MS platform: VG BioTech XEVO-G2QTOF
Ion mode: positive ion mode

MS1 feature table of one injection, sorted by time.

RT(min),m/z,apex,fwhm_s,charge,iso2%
2.26,356.103,6.1e2,2,-,-
2.27,235.059,4.8e2,2,-,-
2.27,538.186,4.2e2,1,-,-
2.27,181.050,5.8e2,1,-,-
2.28,192.065,1.0e3,2,-,-
2.28,427.208,5.9e2,4,1,-
2.28,209.094,9.9e2,1,-,-
2.28,163.042,6.2e2,1,-,-
2.28,149.060,4.9e2,3,-,-
2.28,181.070,6.2e2,1,-,-
2.29,131.048,4.9e2,3,-,-
2.29,261.087,4.3e2,1,-,-
2.29,235.064,4.7e2,1,-,-
2.29,245.094,6.6e2,1,-,-
2.29,121.081,4.9e2,1,-,-
2.29,542.225,4.6e2,1,1,-
2.30,137.060,8.6e2,3,-,-
2.30,135.569,8.2e2,2,-,-
2.30,167.087,9.8e2,1,-,-
2.30,251.140,9.4e2,2,-,-
2.30,209.088,4.4e2,2,-,-
2.30,355.107,5.6e2,2,-,-
2.30,186.958,5.3e2,4,-,-
2.30,165.058,4.2e2,1,-,-
2.31,168.066,6.4e2,3,-,-
2.31,198.083,4.9e2,1,-,-
2.31,186.954,4.6e2,2,-,-
2.31,235.061,6.3e2,2,-,-
2.32,261.084,7.0e2,1,-,-
2.32,165.054,4.2e2,2,-,-
2.33,308.097,5.5e2,2,-,-
2.34,128.950,5.4e2,6,-,-
2.34,278.607,8.1e2,3,2,-
2.34,186.956,5.1e2,2,-,-
2.34,210.112,8.3e2,2,-,-
2.34,245.090,5.3e2,1,-,-
2.35,227.101,7.4e2,2,-,-
2.35,182.081,8.0e2,3,-,-
2.36,321.145,4.7e2,2,-,-
2.36,261.087,6.1e2,1,-,-
2.37,221.092,9.9e2,4,-,-
2.37,186.955,5.8e2,1,-,-
2.37,166.085,4.6e2,1,-,-
2.37,308.094,4.4e2,2,-,-
2.37,227.109,4.4e2,1,-,-
2.38,359.091,1.1e3,3,-,-
2.38,130.966,8.1e2,4,-,-
2.38,384.115,4.2e2,1,-,-
2.38,320.170,7.9e2,1,-,-
2.38,619.250,5.5e2,2,1,-
2.38,373.111,5.8e2,1,-,-
2.38,355.106,5.4e2,1,-,-
2.38,355.099,5.4e2,1,-,-
2.38,158.117,7.0e2,2,-,-
2.38,186.957,5.6e2,2,-,-
2.38,181.088,4.4e2,1,-,-
2.39,385.112,1.2e3,2,1,-
2.39,331.078,5.2e2,2,-,-
2.39,373.115,6.6e2,1,-,-
2.39,171.063,5.2e2,3,-,-
2.40,171.066,5.9e2,1,-,-
2.40,139.038,5.8e2,5,-,-
2.40,385.107,5.7e2,1,-,-
2.41,202.108,5.0e2,1,-,-
2.41,371.097,5.7e2,1,-,-
2.41,147.044,4.3e2,2,-,-
2.41,182.984,4.2e2,4,-,-
2.42,265.117,5.1e2,3,-,-
2.42,605.240,4.6e2,1,-,-
2.42,221.124,6.4e2,2,1,-
2.43,138.054,4.5e2,2,-,-
2.43,501.268,4.7e2,1,-,-
2.44,139.041,4.4e2,3,-,-
2.44,337.141,6.3e2,3,-,-
2.44,164.071,5.6e2,2,-,-
2.44,517.150,1.2e3,1,-,-
2.45,518.159,4.5e2,1,-,-
2.45,182.081,1.2e3,2,-,-
2.45,337.136,6.9e2,2,-,-
2.45,141.958,6.1e2,10,-,-
2.45,284.166,5.2e2,1,-,-
2.45,517.137,4.9e2,1,-,-
2.46,175.061,4.9e2,4,-,-
2.46,128.950,4.4e2,3,-,-
2.46,265.120,4.2e2,1,-,-
2.46,155.034,5.9e2,2,-,-
2.46,157.048,5.2e2,4,-,-
2.46,111.044,4.3e2,1,-,-
2.46,253.150,8.5e2,1,-,-
2.46,284.170,6.1e2,1,-,-
2.46,182.985,4.4e2,4,-,-
2.46,182.077,4.2e2,1,-,-
2.47,355.093,9.5e2,1,1,-
2.47,605.233,7.9e2,3,1,-
2.47,167.069,4.2e2,1,-,-
2.47,193.070,1.1e3,3,-,-
2.47,371.098,7.2e2,4,1,-
2.47,327.111,5.3e2,2,-,-
2.47,186.959,4.7e2,1,-,-
2.48,605.241,6.8e2,1,-,-
